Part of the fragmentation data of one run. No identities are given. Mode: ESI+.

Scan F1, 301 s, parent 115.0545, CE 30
mass=55.0548, height=92; mass=72.0811, height=449; mass=112.0747, height=78; mass=115.0545, height=999

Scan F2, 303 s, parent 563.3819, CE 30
mass=114.0665, height=999

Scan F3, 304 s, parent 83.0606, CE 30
mass=56.0499, height=24; mass=83.0606, height=999

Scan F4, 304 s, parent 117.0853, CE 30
mass=75.0634, height=16; mass=89.0903, height=83; mass=107.1008, height=25; mass=117.0853, height=999

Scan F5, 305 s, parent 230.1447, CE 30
mass=114.0665, height=977; mass=117.0853, height=999; mass=230.1416, height=67

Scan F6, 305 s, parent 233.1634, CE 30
mass=117.0853, height=999

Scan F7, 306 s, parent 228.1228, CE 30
mass=95.0856, height=21; mass=114.0665, height=999; mass=115.0704, height=747

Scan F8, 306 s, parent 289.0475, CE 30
mass=175.9902, height=38; mass=193.9991, height=999; mass=289.0476, height=796

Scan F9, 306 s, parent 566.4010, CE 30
mass=114.0666, height=27; mass=117.0853, height=999

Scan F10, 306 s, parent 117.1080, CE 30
mass=75.0634, height=153; mass=89.0904, height=999; mass=107.1007, height=166

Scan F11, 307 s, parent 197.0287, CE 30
mass=84.0446, height=999

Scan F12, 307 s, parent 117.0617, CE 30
mass=75.0634, height=132; mass=89.0903, height=999; mass=107.1008, height=137

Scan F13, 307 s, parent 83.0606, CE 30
mass=56.0499, height=20; mass=83.0606, height=999

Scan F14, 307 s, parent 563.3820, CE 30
mass=114.0665, height=999

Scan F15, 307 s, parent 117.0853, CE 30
mass=75.0635, height=12; mass=89.0903, height=103; mass=107.1005, height=9; mass=117.0853, height=999

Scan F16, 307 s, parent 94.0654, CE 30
mass=67.0546, height=9; mass=94.0654, height=999

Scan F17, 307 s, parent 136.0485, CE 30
mass=52.9228, height=405; mass=59.0459, height=379; mass=136.0490, height=999

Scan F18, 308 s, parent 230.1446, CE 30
mass=114.0665, height=999; mass=117.0853, height=972; mass=230.1415, height=60

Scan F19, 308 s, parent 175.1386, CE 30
mass=59.0607, height=999; mass=65.9061, height=26; mass=117.0854, height=52; mass=133.1012, height=34

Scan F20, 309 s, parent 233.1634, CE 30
mass=117.0854, height=999; mass=160.0235, height=21

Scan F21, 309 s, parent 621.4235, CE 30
mass=114.0665, height=999

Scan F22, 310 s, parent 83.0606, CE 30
mass=56.0499, height=20; mass=83.0606, height=999

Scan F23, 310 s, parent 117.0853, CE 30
mass=75.0631, height=7; mass=89.0903, height=83; mass=107.1007, height=8; mass=117.0854, height=999

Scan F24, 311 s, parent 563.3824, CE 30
mass=114.0665, height=999

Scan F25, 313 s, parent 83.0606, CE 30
mass=56.0499, height=20; mass=83.0606, height=999

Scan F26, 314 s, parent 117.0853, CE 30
mass=75.0635, height=16; mass=89.0902, height=87; mass=107.1007, height=19; mass=117.0853, height=999

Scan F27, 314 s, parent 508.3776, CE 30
mass=59.0608, height=999; mass=379.3005, height=33; mass=454.3335, height=94

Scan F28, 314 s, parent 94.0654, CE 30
mass=53.0390, height=7; mass=94.0654, height=999

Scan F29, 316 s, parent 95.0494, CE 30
mass=67.0544, height=161; mass=95.0496, height=999

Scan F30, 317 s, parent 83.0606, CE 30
mass=56.0499, height=24; mass=83.0605, height=999

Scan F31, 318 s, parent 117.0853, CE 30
mass=53.4965, height=13; mass=56.6246, height=11; mass=57.4627, height=12; mass=89.0902, height=98; mass=98.7135, height=11; mass=107.1007, height=22; mass=117.0853, height=999

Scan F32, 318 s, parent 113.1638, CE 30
mass=70.0654, height=999; mass=79.9588, height=151; mass=96.0809, height=790

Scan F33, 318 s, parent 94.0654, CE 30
mass=94.0403, height=7; mass=94.0654, height=999

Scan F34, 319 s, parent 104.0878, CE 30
mass=58.0655, height=75; mass=59.0734, height=26; mass=60.0811, height=999

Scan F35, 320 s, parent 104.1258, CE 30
mass=58.0655, height=88; mass=59.0733, height=29; mass=60.0811, height=999

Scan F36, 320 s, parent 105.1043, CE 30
mass=58.0655, height=69; mass=59.0688, height=69; mass=60.0811, height=745; mass=61.0844, height=999

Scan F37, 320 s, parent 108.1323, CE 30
mass=58.0655, height=15; mass=59.0733, height=5; mass=60.0811, height=112; mass=61.0874, height=71; mass=108.1323, height=999

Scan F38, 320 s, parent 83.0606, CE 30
mass=56.0499, height=21; mass=83.0606, height=999

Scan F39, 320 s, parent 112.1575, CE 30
mass=58.9481, height=120; mass=69.0450, height=201; mass=70.0653, height=126; mass=95.0242, height=999

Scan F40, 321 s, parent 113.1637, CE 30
mass=66.1157, height=12; mass=69.1375, height=254; mass=113.1638, height=999

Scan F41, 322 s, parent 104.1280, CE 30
mass=58.0655, height=69; mass=59.0732, height=27; mass=60.0811, height=999

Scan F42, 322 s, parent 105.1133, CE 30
mass=58.0655, height=9; mass=59.0689, height=11; mass=60.0811, height=115; mass=61.0844, height=146; mass=105.1107, height=999

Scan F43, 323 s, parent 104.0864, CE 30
mass=58.0654, height=73; mass=59.0733, height=24; mass=60.0811, height=999

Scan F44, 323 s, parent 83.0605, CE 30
mass=56.0498, height=19; mass=83.0605, height=999

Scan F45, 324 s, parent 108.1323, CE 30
mass=58.0655, height=13; mass=60.0811, height=114; mass=61.0874, height=74; mass=108.1323, height=999

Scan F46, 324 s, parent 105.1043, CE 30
mass=58.0655, height=55; mass=59.0689, height=62; mass=60.0811, height=742; mass=61.0845, height=999

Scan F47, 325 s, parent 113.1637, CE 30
mass=70.0652, height=999; mass=90.0637, height=587

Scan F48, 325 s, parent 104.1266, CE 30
mass=58.0655, height=60; mass=59.0733, height=28; mass=60.0811, height=999

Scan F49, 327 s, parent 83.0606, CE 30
mass=56.0499, height=21; mass=83.0605, height=999

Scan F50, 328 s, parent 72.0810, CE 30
mass=55.0546, height=21; mass=72.0809, height=999

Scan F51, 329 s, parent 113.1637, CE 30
mass=69.1375, height=257; mass=70.0654, height=18; mass=96.0810, height=22; mass=113.1637, height=999

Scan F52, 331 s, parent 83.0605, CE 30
mass=56.0499, height=22; mass=83.0606, height=999

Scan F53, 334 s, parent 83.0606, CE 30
mass=56.0499, height=24; mass=83.0606, height=999

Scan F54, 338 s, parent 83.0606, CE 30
mass=56.0499, height=22; mass=83.0606, height=999

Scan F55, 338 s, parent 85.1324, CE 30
mass=66.1156, height=470; mass=68.1297, height=999; mass=85.1324, height=480

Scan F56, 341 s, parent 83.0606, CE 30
mass=56.0499, height=20; mass=83.0606, height=999

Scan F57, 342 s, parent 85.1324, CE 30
mass=66.1156, height=449; mass=68.1297, height=999; mass=85.1324, height=454

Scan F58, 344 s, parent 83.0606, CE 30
mass=56.0499, height=21; mass=83.0606, height=999

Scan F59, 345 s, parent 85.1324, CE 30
mass=66.1156, height=459; mass=68.1297, height=999; mass=85.1324, height=473

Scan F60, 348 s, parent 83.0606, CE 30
mass=56.0499, height=23; mass=83.0606, height=999

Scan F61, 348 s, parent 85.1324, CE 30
mass=66.1156, height=463; mass=68.1297, height=999; mass=85.1324, height=475

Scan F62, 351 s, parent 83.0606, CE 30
mass=56.0499, height=20; mass=83.0606, height=999

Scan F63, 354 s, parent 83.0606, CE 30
mass=56.0499, height=22; mass=83.0606, height=999

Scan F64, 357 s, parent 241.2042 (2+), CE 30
mass=58.0655, height=999; mass=81.0701, height=127; mass=84.0811, height=58; mass=95.0856, height=20; mass=123.1171, height=282; mass=140.1437, height=78; mass=241.2044, height=595; mass=342.2650, height=598; mass=343.2682, height=65; mass=464.3776, height=28

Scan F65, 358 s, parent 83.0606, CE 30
mass=56.0499, height=21; mass=83.0606, height=999

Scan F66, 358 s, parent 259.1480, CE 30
mass=64.4259, height=604; mass=74.2870, height=647; mass=109.6543, height=594; mass=199.4767, height=999; mass=250.0340, height=631

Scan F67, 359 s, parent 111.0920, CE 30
mass=70.0654, height=208; mass=111.0920, height=999

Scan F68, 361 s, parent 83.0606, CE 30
mass=56.0500, height=20; mass=83.0606, height=999

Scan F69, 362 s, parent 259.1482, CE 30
mass=57.2389, height=192; mass=71.2208, height=186; mass=72.7699, height=200; mass=81.9030, height=239; mass=84.4790, height=192; mass=181.7004, height=195; mass=196.6286, height=194; mass=197.8386, height=999; mass=202.5581, height=200; mass=211.3654, height=205

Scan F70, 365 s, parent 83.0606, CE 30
mass=56.0499, height=17; mass=83.0606, height=999

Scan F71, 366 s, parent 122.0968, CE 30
mass=79.0544, height=12; mass=122.0968, height=999

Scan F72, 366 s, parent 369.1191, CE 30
mass=145.0289, height=174; mass=177.0551, height=999

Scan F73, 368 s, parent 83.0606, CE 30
mass=56.0499, height=23; mass=83.0606, height=999

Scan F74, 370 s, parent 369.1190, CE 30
mass=145.0287, height=170; mass=177.0552, height=999; mass=199.2738, height=33

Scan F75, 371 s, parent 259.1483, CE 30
mass=73.0047, height=926; mass=213.9129, height=844; mass=259.1446, height=999

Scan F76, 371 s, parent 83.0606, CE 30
mass=56.0499, height=21; mass=83.0606, height=999

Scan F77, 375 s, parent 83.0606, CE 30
mass=56.0499, height=24; mass=83.0606, height=999

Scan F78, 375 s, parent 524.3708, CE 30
mass=59.0607, height=999

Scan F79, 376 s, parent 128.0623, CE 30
mass=74.0527, height=10; mass=93.1221, height=10; mass=128.0624, height=999

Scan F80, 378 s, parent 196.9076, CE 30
mass=155.0858, height=996; mass=169.1015, height=999; mass=182.1090, height=857

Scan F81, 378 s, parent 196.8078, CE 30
mass=67.0545, height=438; mass=81.0701, height=861; mass=84.0447, height=999; mass=95.0855, height=978; mass=155.0863, height=541; mass=169.1014, height=459

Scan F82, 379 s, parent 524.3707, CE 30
mass=59.0607, height=999

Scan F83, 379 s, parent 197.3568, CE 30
mass=84.0447, height=956; mass=96.0889, height=745; mass=155.0856, height=999; mass=182.1093, height=936

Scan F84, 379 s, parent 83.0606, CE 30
mass=56.0500, height=21; mass=83.0606, height=999

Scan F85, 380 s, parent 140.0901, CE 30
mass=96.0446, height=16; mass=97.0842, height=74; mass=113.0791, height=25; mass=140.0901, height=999

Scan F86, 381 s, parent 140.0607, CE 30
mass=95.0685, height=71; mass=97.0842, height=999; mass=113.0792, height=303

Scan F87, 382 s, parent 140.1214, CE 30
mass=95.0685, height=86; mass=97.0842, height=999; mass=113.0792, height=293

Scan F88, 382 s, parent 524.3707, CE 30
mass=59.0608, height=999

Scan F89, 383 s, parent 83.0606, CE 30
mass=56.0499, height=20; mass=83.0606, height=999

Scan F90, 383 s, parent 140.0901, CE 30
mass=97.0842, height=76; mass=113.0792, height=24; mass=140.0902, height=999

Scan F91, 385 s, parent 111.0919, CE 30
mass=70.0654, height=213; mass=111.0920, height=999

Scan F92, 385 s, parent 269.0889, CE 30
mass=137.0462, height=999

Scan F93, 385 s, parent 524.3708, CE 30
mass=59.0607, height=999

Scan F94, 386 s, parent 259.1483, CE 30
mass=69.6890, height=260; mass=104.7213, height=260; mass=146.0277, height=999

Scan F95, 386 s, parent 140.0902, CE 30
mass=97.0842, height=72; mass=113.0793, height=21; mass=140.0901, height=999

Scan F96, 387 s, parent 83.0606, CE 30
mass=56.0499, height=18; mass=83.0606, height=999

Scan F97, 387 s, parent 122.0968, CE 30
mass=79.0545, height=12; mass=122.0968, height=999

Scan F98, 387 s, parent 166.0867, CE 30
mass=124.0873, height=21; mass=166.0867, height=999

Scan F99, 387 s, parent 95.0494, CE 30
mass=67.0547, height=252; mass=95.0493, height=999

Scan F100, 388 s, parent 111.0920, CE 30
mass=70.0654, height=217; mass=111.0920, height=999

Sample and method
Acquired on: Thermo Q Exactive Plus Orbitrap
Study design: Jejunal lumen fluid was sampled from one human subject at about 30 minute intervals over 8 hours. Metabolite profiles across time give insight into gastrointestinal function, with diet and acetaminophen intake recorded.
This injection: run type: pooled QC; method: HILIC, positive mode; material: Jejunum
Title: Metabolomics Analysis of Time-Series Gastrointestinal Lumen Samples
